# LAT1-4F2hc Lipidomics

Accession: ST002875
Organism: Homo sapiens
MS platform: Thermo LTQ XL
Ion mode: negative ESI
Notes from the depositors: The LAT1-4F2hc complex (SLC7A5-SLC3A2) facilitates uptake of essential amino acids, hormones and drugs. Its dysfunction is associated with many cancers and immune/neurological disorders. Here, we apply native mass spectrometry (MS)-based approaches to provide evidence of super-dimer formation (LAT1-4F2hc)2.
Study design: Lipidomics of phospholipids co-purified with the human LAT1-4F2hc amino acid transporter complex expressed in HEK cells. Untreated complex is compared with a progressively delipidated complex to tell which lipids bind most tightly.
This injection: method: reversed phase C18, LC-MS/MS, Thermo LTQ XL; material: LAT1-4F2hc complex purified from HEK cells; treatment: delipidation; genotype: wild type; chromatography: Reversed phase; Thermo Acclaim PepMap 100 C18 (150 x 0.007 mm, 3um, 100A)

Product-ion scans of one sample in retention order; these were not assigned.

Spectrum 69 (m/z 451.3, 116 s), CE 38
405.3: I = 100; 407.3: I = 1; 433.1: I = 1.

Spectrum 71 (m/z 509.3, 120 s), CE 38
161.0: I = 11; 178.9: I = 18; 323.1: I = 2; 347.2: I = 100.

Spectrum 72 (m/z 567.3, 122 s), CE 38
243.2: I = 4; 405.2: I = 100; 549.2: I = 1.

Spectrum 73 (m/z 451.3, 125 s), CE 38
405.2: I = 100; 407.1: I = 2; 433.0: I = 1.

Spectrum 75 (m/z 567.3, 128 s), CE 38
243.2: I = 3; 405.2: I = 100; 549.2: I = 1.

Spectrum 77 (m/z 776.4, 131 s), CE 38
477.4: I = 3; 567.3: I = 5; 568.4: I = 3; 579.3: I = 3; 589.3: I = 3; 599.3: I = 3; 618.6: I = 3; 645.5: I = 3; 687.8: I = 4; 722.5: I = 6; 729.3: I = 27; 730.2: I = 100; 731.6: I = 7; 732.3: I = 10; 733.3: I = 7; 735.1: I = 4; 736.7: I = 3; 739.7: I = 3; 740.4: I = 3; 753.9: I = 3; 755.2: I = 5; 755.9: I = 3; 757.4: I = 10; 758.2: I = 14; 758.9: I = 5; 759.7: I = 8; 766.4: I = 5; 767.4: I = 7.

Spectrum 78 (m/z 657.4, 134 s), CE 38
567.3: I = 100; 568.3: I = 4; 611.3: I = 2; 613.0: I = 2; 635.8: I = 2; 639.7: I = 1; 641.8: I = 2; 648.2: I = 1; 648.9: I = 1.

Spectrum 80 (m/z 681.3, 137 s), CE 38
567.3: I = 2; 613.2: I = 5; 635.0: I = 100.

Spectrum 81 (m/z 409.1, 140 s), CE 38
211.0: I = 3; 212.0: I = 9; 213.1: I = 2; 288.0: I = 100; 289.1: I = 21; 341.1: I = 1; 363.1: I = 2; 365.1: I = 1; 367.2: I = 1; 381.1: I = 1; 409.1: I = 5.

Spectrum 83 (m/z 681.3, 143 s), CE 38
567.2: I = 3; 613.1: I = 7; 634.5: I = 15; 635.1: I = 100; 665.6: I = 1.

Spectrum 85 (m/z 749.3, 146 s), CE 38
567.2: I = 9; 613.0: I = 17; 702.9: I = 100; 705.1: I = 1; 712.8: I = 1; 719.4: I = 1; 728.9: I = 2; 730.1: I = 1; 731.2: I = 4.

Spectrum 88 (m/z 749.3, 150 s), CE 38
567.3: I = 9; 568.3: I = 1; 612.9: I = 21; 635.1: I = 1; 702.5: I = 27; 703.1: I = 100; 705.2: I = 2; 726.2: I = 1; 728.9: I = 1; 730.4: I = 2; 731.2: I = 3; 738.5: I = 1.

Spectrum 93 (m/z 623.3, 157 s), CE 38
292.3: I = 2; 371.5: I = 2; 404.5: I = 2; 440.2: I = 3; 479.4: I = 2; 485.1: I = 3; 500.8: I = 4; 509.4: I = 2; 511.1: I = 3; 551.5: I = 3; 555.0: I = 4; 563.1: I = 5; 574.1: I = 2; 576.4: I = 11; 577.1: I = 100; 578.9: I = 12; 581.5: I = 3; 587.8: I = 2; 592.9: I = 5; 593.6: I = 6; 595.2: I = 4; 600.6: I = 6; 602.8: I = 5; 604.7: I = 3; 605.3: I = 11; 606.5: I = 3; 607.8: I = 6; 614.0: I = 13.

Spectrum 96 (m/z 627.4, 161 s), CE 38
509.3: I = 1; 556.9: I = 1; 567.2: I = 100; 567.9: I = 1; 569.5: I = 2; 581.1: I = 5; 591.2: I = 1; 596.7: I = 1; 602.8: I = 2; 604.9: I = 2; 609.1: I = 14; 611.7: I = 1; 612.4: I = 1; 617.7: I = 1.

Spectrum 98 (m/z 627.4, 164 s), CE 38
481.2: I = 1; 509.1: I = 1; 548.8: I = 1; 567.3: I = 100; 581.2: I = 7; 583.0: I = 2; 591.2: I = 2; 593.3: I = 1; 596.7: I = 1; 605.4: I = 2; 609.1: I = 16; 610.5: I = 1; 611.3: I = 1; 612.3: I = 2; 617.5: I = 1.

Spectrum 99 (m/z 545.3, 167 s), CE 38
499.1: I = 1; 501.0: I = 4; 509.2: I = 100; 510.1: I = 1; 526.9: I = 3; 528.0: I = 1.

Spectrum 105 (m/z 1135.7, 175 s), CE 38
405.2: I = 3; 567.3: I = 100; 625.1: I = 3; 1090.5: I = 2; 1103.2: I = 2.

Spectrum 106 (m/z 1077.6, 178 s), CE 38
405.3: I = 7; 509.4: I = 33; 564.3: I = 1; 567.3: I = 100; 892.2: I = 1; 896.1: I = 2; 941.3: I = 1; 1000.8: I = 3; 1012.0: I = 1; 1031.0: I = 1; 1033.1: I = 1; 1048.0: I = 2; 1053.6: I = 2; 1059.4: I = 2; 1060.5: I = 1; 1063.5: I = 1; 1067.9: I = 2.

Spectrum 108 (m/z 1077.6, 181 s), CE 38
405.1: I = 3; 509.2: I = 28; 567.2: I = 100; 567.9: I = 1; 744.6: I = 1; 823.3: I = 1; 963.4: I = 2; 977.0: I = 2; 1013.4: I = 1; 1026.2: I = 1; 1029.9: I = 2; 1031.9: I = 1; 1033.3: I = 2; 1034.0: I = 1; 1036.1: I = 1; 1041.4: I = 2; 1053.1: I = 2; 1059.7: I = 2.

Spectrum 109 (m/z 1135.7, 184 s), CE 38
405.2: I = 3; 567.3: I = 100.

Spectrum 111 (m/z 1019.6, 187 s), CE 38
451.4: I = 4; 503.0: I = 2; 509.2: I = 100; 519.2: I = 3; 576.4: I = 3; 675.6: I = 2; 679.6: I = 2; 720.1: I = 4; 721.1: I = 3; 741.1: I = 3; 856.5: I = 2; 895.8: I = 4; 915.5: I = 2; 936.5: I = 2; 947.3: I = 4; 949.7: I = 3; 974.5: I = 3; 976.2: I = 5; 980.9: I = 6; 989.1: I = 10; 991.9: I = 3; 997.4: I = 5; 1001.0: I = 4; 1001.9: I = 4; 1002.8: I = 9; 1003.5: I = 2; 1006.0: I = 4; 1010.6: I = 2.

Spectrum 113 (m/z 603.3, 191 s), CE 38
405.2: I = 1; 567.3: I = 100.

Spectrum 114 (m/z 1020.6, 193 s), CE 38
451.3: I = 4; 452.3: I = 16; 509.2: I = 82; 510.3: I = 100; 729.0: I = 3; 744.4: I = 3; 844.7: I = 4; 883.7: I = 5; 915.5: I = 3; 918.4: I = 8; 952.5: I = 8; 954.4: I = 3; 956.6: I = 4; 966.1: I = 11; 966.8: I = 4; 968.5: I = 4; 971.8: I = 3; 976.5: I = 8; 977.6: I = 4; 981.2: I = 24; 988.9: I = 10; 990.1: I = 4; 998.2: I = 22; 999.2: I = 10; 1002.1: I = 49; 1003.0: I = 27; 1003.8: I = 6; 1010.7: I = 11.

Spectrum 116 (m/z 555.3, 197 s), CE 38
509.2: I = 100.

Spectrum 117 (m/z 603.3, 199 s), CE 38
405.2: I = 1; 567.3: I = 100; 585.1: I = 1.

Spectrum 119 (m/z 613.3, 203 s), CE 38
567.2: I = 100.

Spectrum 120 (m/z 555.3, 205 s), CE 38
509.2: I = 100.

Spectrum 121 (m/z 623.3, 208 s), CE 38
450.0: I = 1; 467.6: I = 2; 473.1: I = 2; 501.3: I = 2; 502.2: I = 2; 503.5: I = 2; 509.3: I = 5; 511.2: I = 2; 513.3: I = 3; 516.8: I = 2; 527.5: I = 2; 535.2: I = 4; 537.3: I = 2; 551.5: I = 1; 554.9: I = 5; 577.1: I = 100; 578.1: I = 3; 579.2: I = 3; 580.2: I = 3; 580.8: I = 1; 584.0: I = 2; 593.4: I = 2; 601.5: I = 2; 602.6: I = 3; 605.2: I = 4; 608.3: I = 3; 613.2: I = 3; 614.6: I = 7.

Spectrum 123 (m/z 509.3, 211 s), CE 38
161.0: I = 11; 179.0: I = 18; 323.1: I = 2; 347.2: I = 100.

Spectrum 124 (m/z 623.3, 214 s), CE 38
298.1: I = 1; 416.0: I = 1; 508.8: I = 3; 517.1: I = 1; 519.6: I = 1; 534.4: I = 1; 541.0: I = 1; 551.2: I = 3; 554.8: I = 4; 560.7: I = 2; 564.2: I = 1; 577.0: I = 100; 579.0: I = 7; 580.1: I = 3; 582.7: I = 1; 587.1: I = 4; 591.7: I = 2; 592.7: I = 2; 600.8: I = 3; 601.6: I = 3; 602.8: I = 6; 605.0: I = 7; 611.1: I = 1; 613.9: I = 3; 614.8: I = 2.
